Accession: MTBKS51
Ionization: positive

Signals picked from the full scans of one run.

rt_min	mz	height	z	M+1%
16.21	610.169	3.4e1	-	-
16.22	648.608	1.1e2	-	-
16.22	477.393	9.4e1	-	-
16.22	354.278	6.3e1	-	-
16.22	663.628	5.8e1	-	-
16.22	389.273	4.5e1	-	-
16.22	375.256	3.5e1	-	-
16.22	251.180	3.3e1	-	-
16.23	542.420	1.4e2	-	-
16.23	529.410	1.3e2	-	-
16.23	601.515	1.0e2	-	-
16.23	411.346	7.0e1	-	-
16.23	448.365	6.6e1	-	-
16.23	338.331	5.9e1	-	-
16.23	682.578	5.0e1	-	-
16.23	444.330	4.4e1	-	-
16.24	582.568	1.4e2	-	-
16.24	642.556	9.9e1	-	-
16.24	607.570	9.8e1	-	-
16.24	487.365	9.5e1	-	-
16.24	541.534	7.8e1	-	-
16.24	456.430	6.8e1	-	-
16.24	313.229	6.5e1	-	-
16.24	460.355	6.2e1	-	-
16.24	457.334	5.8e1	-	-
16.24	714.547	5.4e1	-	-
16.24	284.903	4.1e1	-	-
16.24	403.289	3.8e1	-	-
16.24	557.436	1.0e2	-	-
16.24	561.491	9.6e1	-	-
16.24	380.311	9.6e1	-	-
16.24	481.424	9.4e1	-	-
16.24	377.290	7.5e1	-	-
16.24	637.602	6.9e1	-	-
16.24	672.609	6.3e1	-	-
16.24	661.617	5.3e1	-	-
16.24	419.315	4.9e1	-	-
16.24	102.090	4.6e1	-	-
16.25	355.059	1.4e2	-	-
16.25	496.463	1.4e2	-	-
16.25	595.134	1.3e2	-	-
16.25	646.592	1.3e2	-	-
16.25	615.491	1.3e2	-	-
16.25	535.475	1.1e2	-	-
16.25	575.498	1.1e2	-	-
16.25	650.099	1.0e2	-	-
16.25	651.094	1.0e2	-	-
16.25	509.465	9.7e1	-	-
16.25	636.126	9.1e1	-	-
16.25	513.385	8.6e1	-	-
16.25	503.412	8.0e1	-	-
16.25	616.433	7.8e1	-	-
16.25	367.296	6.7e1	-	-
16.25	630.441	6.6e1	-	-
16.25	446.335	6.3e1	-	-
16.25	663.450	5.6e1	-	-
16.25	471.351	5.4e1	-	-
16.25	355.281	5.3e1	-	-
16.25	389.104	4.2e1	-	-
16.25	357.056	3.7e1	-	-
16.26	654.188	1.3e2	-	-
16.26	512.390	1.1e2	-	-
16.26	507.447	9.8e1	-	-
16.26	581.557	9.7e1	-	-
16.26	374.092	7.2e1	-	-
16.26	623.603	6.6e1	-	-
16.26	224.060	6.4e1	-	-
16.26	182.964	4.6e1	-	-
16.26	673.505	3.9e1	-	-
16.27	532.459	1.4e2	-	-
16.27	628.539	1.3e2	-	-
16.27	485.367	1.2e2	-	-
16.27	492.434	1.1e2	-	-
16.27	553.528	9.3e1	-	-
16.27	504.425	9.3e1	-	-
16.27	513.395	9.0e1	-	-
16.27	273.158	7.1e1	-	-
16.27	462.386	6.4e1	-	-
16.27	408.348	6.0e1	-	-
16.27	469.425	5.6e1	-	-
16.27	747.540	5.5e1	-	-
16.27	710.618	4.7e1	-	-
16.27	704.676	4.6e1	-	-
16.27	625.614	4.0e1	-	-
16.28	697.415	1.2e2	1	59
16.28	545.453	7.3e1	-	-
16.28	635.604	7.2e1	-	-
16.28	638.634	6.6e1	-	-
16.28	584.572	4.5e1	-	-
16.29	596.575	1.3e2	-	-
16.29	478.418	8.0e1	-	-
16.29	500.504	3.8e1	-	-
16.29	523.473	1.1e2	-	-
16.29	569.453	6.2e1	-	-
16.29	703.503	4.9e1	-	-
16.30	495.450	7.8e1	-	-
16.30	648.295	7.7e1	-	-
16.30	685.252	6.8e1	-	-
16.30	555.545	6.8e1	-	-
16.30	1404.393	3.9e1	-	-
16.30	1008.708	3.7e1	-	-
16.30	195.118	3.4e1	-	-
16.31	678.261	1.1e2	-	-
16.31	702.515	1.1e2	-	-
16.31	1245.510	1.0e2	1	96
16.31	424.354	1.0e2	-	-
16.31	705.243	9.1e1	-	-
16.31	609.833	8.8e1	-	-
16.31	1820.782	7.9e1	1	97
16.31	701.254	7.8e1	1	64
16.31	712.266	5.9e1	-	-
16.31	605.255	5.1e1	-	-
16.31	660.460	5.0e1	-	-
16.32	335.269	1.3e2	-	-
16.32	621.247	1.2e2	-	-
16.32	689.250	1.1e2	-	-
16.32	663.185	1.1e2	1	51
16.32	694.261	1.1e2	-	-
16.32	637.245	8.2e1	-	-
16.32	695.256	5.8e1	-	-
16.32	707.260	3.3e1	-	-
16.33	396.320	1.3e2	-	-
16.33	1229.507	1.3e2	1	89
16.33	687.235	9.3e1	-	-
16.33	609.027	9.0e1	-	-
16.33	1252.477	6.4e1	-	-
16.33	645.583	5.3e1	-	-
16.33	651.253	4.8e1	-	-
16.33	661.208	4.6e1	-	-
16.33	661.620	4.3e1	-	-
16.33	965.668	4.2e1	-	-
16.34	498.381	1.3e2	-	-
16.34	556.422	1.3e2	-	-
16.34	615.485	1.2e2	-	-
16.34	591.535	1.2e2	-	-
16.34	610.029	1.1e2	-	-
16.34	674.264	8.3e1	-	-
16.34	630.573	8.2e1	-	-
16.34	484.468	6.7e1	-	-
16.34	652.640	6.7e1	-	-
16.34	1055.612	3.8e1	-	-
16.34	619.418	3.7e1	-	-
16.35	934.662	5.3e1	-	-
16.35	941.586	4.5e1	-	-
16.35	217.105	4.5e1	-	-
16.35	653.237	4.1e1	-	-
16.35	512.395	1.2e2	-	-
16.35	662.627	9.2e1	-	-
16.35	497.470	7.7e1	-	-
16.35	505.423	7.3e1	-	-
16.35	613.514	7.3e1	-	-
16.35	702.653	4.2e1	-	-
16.36	366.309	9.5e1	-	-
16.36	518.449	9.3e1	-	-
16.36	575.502	8.8e1	-	-
16.36	624.612	8.6e1	-	-
16.36	349.277	4.2e1	-	-
16.37	881.578	1.3e2	1	62
16.37	535.468	1.3e2	-	-
16.37	931.499	1.2e2	1	55
16.37	526.516	1.2e2	-	-
16.37	605.556	1.2e2	-	-
16.37	539.510	1.0e2	-	-
16.37	479.402	8.8e1	-	-
16.37	533.458	8.7e1	-	-
16.37	890.639	6.4e1	-	-
16.37	941.566	4.7e1	-	-
16.38	634.597	1.4e2	-	-
16.38	507.439	9.9e1	-	-
16.38	638.621	9.6e1	-	-
16.38	670.563	9.6e1	-	-
16.38	525.494	9.6e1	-	-
16.38	925.611	9.5e1	-	-
16.38	466.409	9.4e1	-	-
16.38	435.348	8.9e1	-	-
16.38	451.383	7.3e1	-	-
16.38	555.427	7.3e1	-	-
16.38	583.575	7.2e1	-	-
16.38	469.351	7.2e1	-	-
16.38	422.347	6.6e1	-	-
16.39	396.324	1.3e2	-	-
16.39	489.362	1.3e2	-	-
16.39	531.414	1.3e2	-	-
16.39	551.508	1.2e2	-	-
16.39	485.370	1.2e2	-	-
16.39	642.548	1.1e2	-	-
16.39	648.611	1.0e2	-	-
16.39	447.345	9.6e1	-	-
16.39	664.633	9.0e1	-	-
16.39	609.568	8.5e1	-	-
16.39	676.632	8.1e1	-	-
16.39	449.366	8.1e1	-	-
16.39	674.626	7.7e1	-	-
16.39	586.427	7.4e1	-	-
16.39	687.575	6.3e1	-	-
16.39	429.299	5.8e1	-	-
16.39	419.326	5.0e1	-	-
16.39	352.291	3.6e1	-	-
16.39	528.537	3.4e1	-	-
16.40	441.354	1.3e2	-	-
